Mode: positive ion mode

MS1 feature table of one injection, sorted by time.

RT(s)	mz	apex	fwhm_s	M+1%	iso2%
996	666.651	4.4e1	8	-	-
996	313.223	2.4e1	6	-	-
996	493.426	1.5e1	6	-	-
996	124.084	1.0e1	5	-	-
996	582.573	5.6e1	11	-	-
996	579.539	5.1e1	14	-	-
996	581.567	4.5e1	10	-	-
996	112.012	1.8e1	9	-	-
997	674.630	5.8e1	10	-	-
997	660.615	5.6e1	4	-	-
997	614.531	4.4e1	14	-	-
997	702.652	4.0e1	6	-	-
997	657.595	2.9e1	7	-	-
997	546.477	2.8e1	5	-	-
997	513.512	1.4e1	3	-	-
997	589.525	4.4e1	13	-	-
997	633.593	4.3e1	6	-	-
997	510.485	4.2e1	14	-	-
997	682.601	2.4e1	5	-	-
997	744.685	2.2e1	3	-	-
997	751.508	1.9e1	4	-	-
998	562.517	4.6e1	13	-	-
998	575.499	2.9e1	4	-	-
998	685.609	2.2e1	6	-	-
998	402.285	1.0e1	3	-	-
999	566.548	5.6e1	4	59	-
999	638.623	5.0e1	3	-	-
999	509.450	3.2e1	4	-	-
999	559.481	2.3e1	10	-	-
999	521.462	2.0e1	3	-	-
999	619.570	4.8e1	7	-	-
999	637.615	4.3e1	8	-	-
999	524.500	4.0e1	5	-	-
999	661.626	3.6e1	4	-	-
999	112.086	2.3e1	7	-	-
999	740.656	1.6e1	3	-	-
1000	146.977	3.4e1	7	-	-
1000	522.484	3.4e1	7	-	-
1000	508.459	2.9e1	3	-	-
1000	336.307	1.8e1	5	-	-
1000	576.525	4.9e1	4	-	-
1000	607.570	4.7e1	4	-	-
1000	569.557	2.7e1	5	-	-
1000	665.652	2.6e1	4	-	-
1000	724.651	2.1e1	6	-	-
1000	681.694	1.7e1	5	-	-
1000	466.418	1.6e1	3	-	-
1001	660.631	3.9e1	3	-	-
1001	673.615	3.2e1	9	-	-
1001	508.474	2.8e1	8	-	-
1001	429.305	2.3e1	6	-	-
1001	693.681	1.9e1	3	-	-
1001	611.630	1.6e1	6	-	-
1001	583.444	1.3e1	3	-	-
1001	406.326	4.1e1	3	-	-
1002	538.511	5.0e1	7	-	-
1002	663.447	2.9e1	6	-	-
1002	523.485	2.1e1	5	-	-
1002	464.415	1.2e1	3	-	-
1002	564.533	5.4e1	6	-	-
1002	338.336	4.7e1	5	-	-
1002	587.512	3.0e1	6	-	-
1002	701.633	2.2e1	4	-	-
1002	129.987	1.9e1	9	-	-
1003	566.545	5.5e1	3	-	-
1003	662.642	4.7e1	5	-	-
1003	603.546	4.1e1	3	-	-
1003	805.535	3.6e1	3	-	-
1003	684.621	3.3e1	9	-	-
1003	313.239	3.0e1	3	-	-
1003	430.237	2.3e1	3	-	-
1003	459.321	1.8e1	4	-	-
1003	747.546	1.7e1	5	-	-
1003	543.430	1.6e1	4	-	-
1003	568.565	5.4e1	6	-	-
1003	616.563	4.5e1	11	-	-
1003	539.523	2.5e1	3	-	-
1004	631.567	4.6e1	6	-	-
1004	538.523	4.2e1	5	-	-
1004	663.655	3.4e1	3	-	-
1004	667.570	2.2e1	4	-	-
1004	726.708	1.4e1	5	-	-
1004	676.653	4.5e1	11	-	-
1004	563.507	3.9e1	6	-	-
1004	645.592	3.1e1	4	-	-
1004	689.661	2.4e1	4	-	-
1004	250.173	1.5e1	5	-	-
1004	479.426	1.1e1	5	-	-
1005	550.519	5.0e1	6	-	-
1005	623.608	5.0e1	4	-	-
1005	617.558	3.5e1	4	-	-
1005	438.378	2.6e1	7	-	-
1005	660.613	5.7e1	4	-	-
1005	540.525	4.8e1	9	-	-
1005	647.608	4.3e1	27	-	-
1005	715.658	1.9e1	5	-	-
1006	649.606	5.4e1	5	-	-
1006	562.511	5.1e1	6	-	-
1006	601.526	3.4e1	4	-	-
1006	553.538	2.9e1	4	-	-
1006	520.467	2.7e1	9	-	-
1006	489.336	2.5e1	3	-	-
1006	633.581	5.2e1	7	-	-
1006	577.531	4.1e1	8	-	-
1006	567.556	4.0e1	4	-	-
1006	313.227	2.7e1	3	-	-
1006	723.642	2.5e1	3	-	-
1006	597.594	2.4e1	6	-	-
1006	542.559	2.2e1	6	-	-
1006	728.696	1.7e1	4	-	-
1006	763.512	1.5e1	3	-	-
1007	610.174	5.9e1	9	57	45
1007	605.561	4.7e1	13	-	-
1007	692.668	4.6e1	3	-	-
1007	536.491	4.1e1	6	-	-
1007	102.127	3.1e1	22	-	-
1007	684.608	3.1e1	4	-	-
1007	643.550	3.0e1	6	-	-
1007	547.477	2.9e1	3	-	-
1007	279.155	2.7e1	3	-	-
1007	511.496	2.1e1	7	-	-
1007	707.460	1.6e1	3	-	-
1007	602.548	5.1e1	5	-	-
1007	338.342	4.4e1	5	-	-
1007	401.280	4.1e1	10	-	-
1007	589.513	3.9e1	5	-	-
1007	600.524	3.1e1	4	-	-
1007	597.606	2.6e1	5	-	-
1007	217.102	2.5e1	7	-	-
1007	638.198	1.8e1	4	-	-
1007	765.547	1.3e1	5	-	-
1008	572.499	2.8e1	9	-	-
1008	585.493	2.7e1	6	-	-
1008	764.501	2.2e1	4	-	-
1008	639.192	1.8e1	7	-	-
1008	582.581	5.9e1	14	-	-
1008	590.547	5.8e1	7	-	-
1008	576.532	5.2e1	6	-	-
1008	664.635	5.0e1	4	-	-
1008	607.578	4.4e1	6	-	-
1008	600.535	3.4e1	6	-	-
1008	560.489	2.6e1	4	-	-
1008	487.364	2.6e1	7	-	-
1008	466.430	1.3e1	6	-	-
1009	690.650	5.0e1	8	-	-
1009	674.629	4.9e1	6	-	-
1009	593.556	4.7e1	3	-	-
1009	615.537	4.3e1	6	-	-
1009	645.572	4.1e1	5	-	-
1009	536.508	3.5e1	5	-	-
1009	565.522	3.5e1	3	-	-
1009	726.673	2.2e1	4	-	-
1009	653.641	2.1e1	6	-	-
1009	102.090	1.9e1	4	-	-
1009	484.364	1.8e1	6	-	-
1009	609.589	5.5e1	36	-	-
1009	660.623	5.1e1	4	-	-
1009	619.579	4.6e1	8	-	-
1009	637.628	3.7e1	5	-	-
1009	708.499	2.5e1	7	-	-
1009	545.475	2.3e1	4	-	-
1009	613.536	2.2e1	3	-	-
1009	737.683	1.7e1	6	-	-
1010	673.612	4.7e1	7	-	-
1010	672.596	4.5e1	5	-	-
1010	357.260	3.4e1	3	-	-
1010	112.085	2.9e1	6	-	-
1010	547.464	2.7e1	5	-	-
1010	523.486	2.6e1	13	-	-
1010	699.591	2.4e1	4	-	-
1010	762.726	1.4e1	6	-	-
1010	497.465	1.3e1	6	-	-
1010	541.427	1.1e1	3	-	-
1010	621.580	5.7e1	6	-	-
1010	591.540	5.1e1	9	-	-
1010	644.591	4.7e1	14	-	-
1010	672.617	4.6e1	4	-	-
1010	657.586	4.2e1	12	-	-
1010	537.496	3.7e1	8	-	-
1010	561.496	3.1e1	8	-	-
1010	525.500	2.4e1	8	-	-
1010	498.478	2.3e1	3	-	-
1011	676.639	5.3e1	7	-	-
1011	617.562	4.9e1	5	-	-
1011	589.521	4.3e1	5	-	-
1011	712.654	3.0e1	4	-	-
1011	495.450	2.0e1	5	-	-
1011	598.482	1.6e1	3	-	-
1011	513.512	1.4e1	4	-	-
1011	635.610	4.7e1	7	-	-
1011	538.520	4.7e1	7	-	-
1011	702.647	4.4e1	5	-	-
1011	692.690	3.1e1	4	-	-
1011	399.302	3.0e1	8	-	-
1011	569.561	2.9e1	3	-	-
1011	519.446	2.2e1	3	-	-
1011	790.753	1.1e1	5	-	-
1012	630.570	5.4e1	7	-	-
1012	678.649	4.4e1	3	-	-
1012	685.597	3.4e1	3	-	-
1012	572.470	3.3e1	4	-	-
1012	613.519	2.6e1	5	-	-
1012	496.489	2.1e1	6	-	-
1012	743.665	1.9e1	4	-	-
1012	380.330	1.9e1	5	-	-
1012	136.019	1.1e1	6	-	-
1012	616.551	5.7e1	5	-	-
1012	414.263	5.1e1	6	-	-
1012	562.516	4.2e1	6	-	-
1012	561.513	3.2e1	7	-	-
1012	217.099	2.7e1	11	-	-
1012	724.667	2.2e1	2	-	-
1012	505.434	1.8e1	4	-	-
1013	590.539	5.7e1	5	-	-
1013	601.526	3.8e1	5	-	-
1013	401.271	3.3e1	3	-	-
1013	712.639	3.3e1	3	-	-
1013	534.488	3.1e1	4	-	-
1013	765.515	1.5e1	6	-	-
1013	512.393	1.4e1	6	-	-
1013	576.523	5.0e1	3	-	-
1013	539.515	3.7e1	3	-	-
1013	548.507	3.7e1	4	-	-
1013	605.392	2.5e1	5	-	-
1014	666.640	5.3e1	11	-	-
1014	688.634	4.8e1	4	-	-
1014	568.564	4.6e1	9	-	-
1014	406.331	4.0e1	5	-	-
1014	567.544	3.9e1	4	-	-
1014	508.465	3.0e1	10	-	-
1014	507.453	1.9e1	7	-	-
1014	331.199	1.3e1	3	-	-
1014	124.081	1.1e1	5	-	-
1014	607.567	4.8e1	7	-	-
1014	536.493	4.8e1	6	-	-
1014	682.610	3.3e1	3	-	-
1014	612.529	3.2e1	6	-	-
1014	709.645	2.6e1	3	-	-
1014	102.087	2.5e1	7	-	-
1014	499.391	2.0e1	3	-	-
1014	741.637	1.5e1	5	-	-
1015	577.527	4.4e1	7	-	-
1015	581.563	4.3e1	8	-	-
1015	740.679	2.0e1	3	-	-
1015	485.368	1.9e1	6	-	-
1015	664.423	1.3e1	5	-	-
1015	624.612	5.3e1	4	-	-
1015	619.579	5.1e1	6	-	-
1015	553.526	4.7e1	10	-	-
1015	691.665	2.4e1	3	-	-
1015	764.508	1.7e1	3	-	-
1015	408.349	1.7e1	4	-	-
1016	575.515	4.7e1	4	-	-
1016	602.548	4.6e1	4	-	-
1016	524.498	3.5e1	3	-	-
1016	429.309	3.3e1	5	-	-
1016	587.508	3.2e1	4	-	-
1016	496.446	3.0e1	4	-	-
1016	217.107	2.4e1	7	-	-
1016	528.410	2.3e1	5	-	-
1016	466.411	1.9e1	5	-	-
1016	527.522	1.5e1	4	-	-
1016	550.512	5.0e1	6	-	-
1016	522.487	4.1e1	10	-	-
1016	718.689	3.9e1	3	-	-
1016	560.502	3.5e1	5	-	-
1016	679.664	3.1e1	4	-	-
1016	494.441	2.2e1	4	-	-
1016	265.959	1.8e1	9	-	-
1016	776.727	1.4e1	5	-	-
1017	564.526	5.6e1	5	-	-
1017	659.608	4.5e1	10	-	-
1017	663.641	4.3e1	4	-	-
1017	565.523	3.7e1	4	-	-
1017	663.452	3.7e1	4	-	-
1017	547.474	2.8e1	4	-	-
1017	585.482	2.4e1	6	-	-
1017	509.462	1.8e1	5	-	-
1017	677.463	1.5e1	3	-	-
1017	749.671	1.0e1	3	-	-
1017	576.531	5.5e1	8	-	-
1017	683.617	2.9e1	7	-	-
1017	550.157	2.0e1	6	-	-
1017	514.520	1.7e1	8	-	-
1017	111.017	1.5e1	10	-	-
1018	649.617	5.8e1	8	-	-
1018	616.557	4.7e1	4	-	-
1018	526.517	3.5e1	4	-	-
1018	673.601	3.3e1	8	-	-
1018	598.517	3.3e1	5	-	-
1018	538.148	3.1e1	5	-	-
1018	695.700	2.0e1	6	-	-
1018	579.398	1.8e1	4	-	-
1018	610.604	5.9e1	12	-	-
1018	747.573	2.4e1	6	-	-
1018	103.955	2.0e1	9	-	-
1019	593.565	4.9e1	7	-	-
1019	548.501	4.3e1	5	-	-
1019	597.592	2.9e1	5	-	-
1019	587.498	2.7e1	4	-	-
1019	525.494	2.7e1	6	-	-
1019	541.530	2.4e1	4	-	-
1019	124.085	1.6e1	7	-	-
1019	410.344	1.4e1	5	-	-
1019	677.626	3.7e1	4	-	-
1020	716.664	3.8e1	8	-	-
1020	549.496	3.7e1	10	-	-
1020	357.258	3.6e1	12	-	-
1020	546.483	3.2e1	4	-	-
1020	542.545	2.6e1	7	-	-
1020	708.478	2.5e1	4	-	-
1020	438.372	1.7e1	4	-	-
1020	678.656	5.1e1	4	-	-
1020	586.511	3.9e1	5	-	-
1020	752.681	2.4e1	5	-	-
1020	545.460	2.2e1	3	-	-
1020	748.738	1.9e1	7	-	-
1021	595.568	5.6e1	9	-	-
1021	623.605	5.2e1	15	-	-
1021	630.576	5.0e1	6	-	-
1021	551.513	4.6e1	18	-	-
1021	696.632	3.8e1	4	-	-
1021	149.019	2.3e1	4	-	-
1021	518.456	1.8e1	9	-	-
1021	366.319	1.3e1	4	-	-
1021	672.616	5.6e1	8	-	-
1021	616.564	5.4e1	3	-	-
1021	631.571	5.3e1	13	-	-
1021	690.652	4.6e1	5	-	-
1021	534.478	4.4e1	6	-	-
1021	656.573	3.6e1	3	-	-
1021	671.582	3.3e1	4	-	-
1021	443.325	2.7e1	4	-	-
1021	473.332	2.4e1	4	-	-
1021	707.479	2.3e1	5	-	-
1021	273.166	2.2e1	6	-	-
1021	380.327	2.1e1	6	-	-
1021	450.378	1.6e1	3	-	-
1022	604.565	5.9e1	5	-	-
1022	574.519	4.5e1	9	-	-
1022	703.663	4.2e1	3	-	-
1022	565.535	3.7e1	3	-	-
1022	508.457	3.2e1	5	-	-
1022	665.657	3.2e1	7	-	-
1022	487.345	3.2e1	4	-	-
1022	951.537	2.2e1	4	-	-
1022	498.490	2.2e1	5	-	-
1022	495.457	2.1e1	3	-	-
1022	149.021	1.8e1	6	-	-
1022	445.312	3.9e1	15	-	-
1023	697.645	5.6e1	5	-	-
1023	146.978	3.9e1	4	-	-
1023	574.506	3.5e1	5	-	-
1023	401.278	3.5e1	10	-	-
1023	734.551	1.4e1	5	-	-
1023	954.585	4.8e1	5	-	-
1023	705.670	2.7e1	6	-	-
1023	175.147	2.1e1	2	-	-
1023	261.131	1.9e1	14	-	-
1024	699.627	4.1e1	4	-	-
1024	717.542	2.3e1	4	-	-
1024	601.525	3.7e1	5	-	-
1024	563.511	3.6e1	7	-	-
1024	527.535	1.7e1	3	-	-
1024	527.413	1.4e1	5	-	-
1025	617.552	4.6e1	5	-	-
1025	750.511	3.8e1	4	-	-
1025	933.488	3.1e1	5	-	-
1025	399.308	2.9e1	7	-	-
1025	533.463	2.8e1	5	-	-
1025	557.451	2.2e1	10	-	-
1025	533.348	1.9e1	5	-	-
1025	661.617	5.4e1	8	-	-
1025	577.523	4.8e1	3	-	-
1025	723.666	2.4e1	3	-	-
1025	541.412	1.6e1	4	-	-
1026	560.495	4.7e1	10	-	-
1026	657.593	4.0e1	6	-	-
1026	718.680	3.6e1	4	-	-
1026	313.229	2.9e1	13	-	-
1026	717.685	1.9e1	7	-	-
1026	672.618	5.3e1	6	-	-
1026	581.565	5.3e1	7	-	-
1026	659.597	4.4e1	5	-	-
1026	508.466	3.8e1	4	-	-
1026	102.125	3.3e1	13	-	-
1026	955.603	3.1e1	2	-	-
1026	408.360	2.6e1	5	-	-
1026	542.436	2.2e1	6	-	-
1026	414.279	1.9e1	4	-	-
1027	645.587	5.0e1	18	-	-
1027	671.599	3.8e1	7	-	-
1027	487.354	3.7e1	6	-	-
1027	504.429	2.1e1	4	-	-
1027	548.497	5.7e1	10	-	-
1027	565.530	5.6e1	18	-	-
1027	600.519	5.1e1	13	-	-
1027	643.568	4.5e1	21	-	-
1027	679.661	4.2e1	5	-	-
1027	683.602	4.0e1	10	-	-
